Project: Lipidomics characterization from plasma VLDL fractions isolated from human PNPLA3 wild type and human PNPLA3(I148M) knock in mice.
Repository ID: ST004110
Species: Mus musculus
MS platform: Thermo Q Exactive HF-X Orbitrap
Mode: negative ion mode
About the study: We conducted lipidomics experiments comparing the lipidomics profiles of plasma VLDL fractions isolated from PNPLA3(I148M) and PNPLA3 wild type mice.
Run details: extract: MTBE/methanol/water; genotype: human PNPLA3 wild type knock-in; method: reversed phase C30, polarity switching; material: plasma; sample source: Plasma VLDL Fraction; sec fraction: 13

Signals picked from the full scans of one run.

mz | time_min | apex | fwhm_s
249.1186 | 2.59 | 6.0e4 | 32
248.8267 | 2.59 | 5.8e4 | 19
245.9891 | 2.59 | 5.3e4 | 15
237.9308 | 2.59 | 5.3e4 | 11
264.1612 | 2.60 | 7.6e4 | 21
229.0375 | 2.62 | 5.6e4 | 9
378.9330 | 2.65 | 1.7e5 | 156
249.0020 | 2.68 | 1.8e5 | 15
610.8428 | 2.68 | 6.3e4 | 4
304.9145 | 2.71 | 7.2e4 | 21
534.9318 | 2.71 | 5.1e4 | 12
229.0080 | 2.72 | 6.8e4 | 106
249.2138 | 2.74 | 6.4e4 | 16
249.0080 | 2.77 | 1.5e5 | 11
456.8979 | 2.80 | 6.5e4 | 21
248.9409 | 2.81 | 1.9e5 | 11
392.8199 | 2.81 | 9.0e4 | 18
236.9296 | 2.81 | 6.3e4 | 10
348.8573 | 2.83 | 6.5e4 | 13
438.8077 | 2.83 | 5.9e4 | 5
380.9312 | 2.84 | 8.1e4 | 80
260.9159 | 2.84 | 5.1e4 | 7
492.8563 | 2.86 | 5.4e4 | 18
640.8103 | 2.86 | 4.8e4 | 8
222.8977 | 2.87 | 1.0e5 | 101
239.9029 | 2.87 | 6.1e4 | 32
396.8915 | 2.87 | 5.1e4 | 25
238.0081 | 2.89 | 1.4e5 | 186
224.9755 | 2.90 | 8.8e4 | 5
356.8881 | 2.90 | 6.8e4 | 72
229.0375 | 2.90 | 6.3e4 | 7
494.8529 | 2.90 | 4.9e4 | 6
456.8981 | 2.92 | 7.2e4 | 49
460.8920 | 2.92 | 6.1e4 | 10
652.8283 | 2.95 | 5.7e4 | 8
204.9565 | 2.97 | 6.4e4 | 127
294.9540 | 2.97 | 6.3e4 | 22
326.9039 | 2.97 | 5.3e4 | 7
642.8074 | 2.99 | 4.8e4 | 5
466.9449 | 3.00 | 6.6e4 | 16
260.9160 | 3.03 | 4.9e4 | 10
236.9297 | 3.05 | 1.2e5 | 4
248.8295 | 3.06 | 6.9e4 | 72
235.9331 | 3.06 | 5.0e4 | 16
371.8764 | 3.09 | 9.6e4 | 26
349.8736 | 3.11 | 1.2e5 | 35
590.8983 | 3.11 | 7.0e4 | 13
212.9648 | 3.11 | 6.6e4 | 37
610.8427 | 3.11 | 5.1e4 | 13
393.9436 | 3.14 | 5.7e4 | 7
248.9437 | 3.15 | 2.0e5 | 18
540.3314 | 3.17 | 1.1e5 | 8
249.2142 | 3.17 | 6.2e4 | 10
229.0375 | 3.17 | 6.2e4 | 6
224.9732 | 3.23 | 9.9e4 | 42
249.1168 | 3.23 | 6.3e4 | 42
242.1766 | 3.23 | 5.9e4 | 36
236.9295 | 3.26 | 1.3e5 | 9
208.0725 | 3.26 | 9.2e4 | 9
534.9314 | 3.29 | 5.7e4 | 30
219.0985 | 3.30 | 7.8e4 | 44
272.8989 | 3.30 | 5.6e4 | 31
384.9359 | 3.32 | 8.4e4 | 46
556.8716 | 3.32 | 6.7e4 | 20
371.1188 | 3.33 | 5.9e4 | 26
542.8538 | 3.33 | 5.8e4 | 59
316.0964 | 3.35 | 6.5e4 | 8
357.0906 | 3.35 | 5.6e4 | 5
513.3698 | 3.36 | 1.6e5 | 9
641.3787 | 3.36 | 8.2e4 | 9
348.8582 | 3.36 | 6.4e4 | 5
304.9145 | 3.36 | 6.3e4 | 17
294.1794 | 3.36 | 6.2e4 | 8
490.8587 | 3.36 | 5.6e4 | 35
634.8813 | 3.36 | 5.2e4 | 21
248.9384 | 3.38 | 1.4e5 | 9
586.8378 | 3.38 | 5.1e4 | 21
225.9084 | 3.39 | 1.4e5 | 69
214.8791 | 3.39 | 6.8e4 | 5
504.8773 | 3.39 | 5.0e4 | 32
359.9030 | 3.39 | 4.7e4 | 26
235.9192 | 3.40 | 5.7e4 | 53
272.0508 | 3.42 | 5.0e4 | 18
224.8950 | 3.43 | 7.5e4 | 10
346.9969 | 3.43 | 6.7e4 | 57
249.9640 | 3.43 | 5.6e4 | 12
576.8829 | 3.43 | 4.9e4 | 32
224.9710 | 3.45 | 9.7e4 | 9
540.9238 | 3.46 | 5.5e4 | 31
321.2106 | 3.48 | 6.4e4 | 7
602.8546 | 3.48 | 6.1e4 | 20
480.9612 | 3.48 | 5.2e4 | 7
239.9029 | 3.48 | 5.0e4 | 22
484.3328 | 3.51 | 9.8e4 | 6
224.9731 | 3.51 | 9.5e4 | 5
642.8071 | 3.51 | 5.9e4 | 27
348.8580 | 3.53 | 6.6e4 | 11
532.9323 | 3.53 | 4.9e4 | 6
844.9486 | 3.54 | 9.6e4 | 53
226.8008 | 3.54 | 6.7e4 | 58
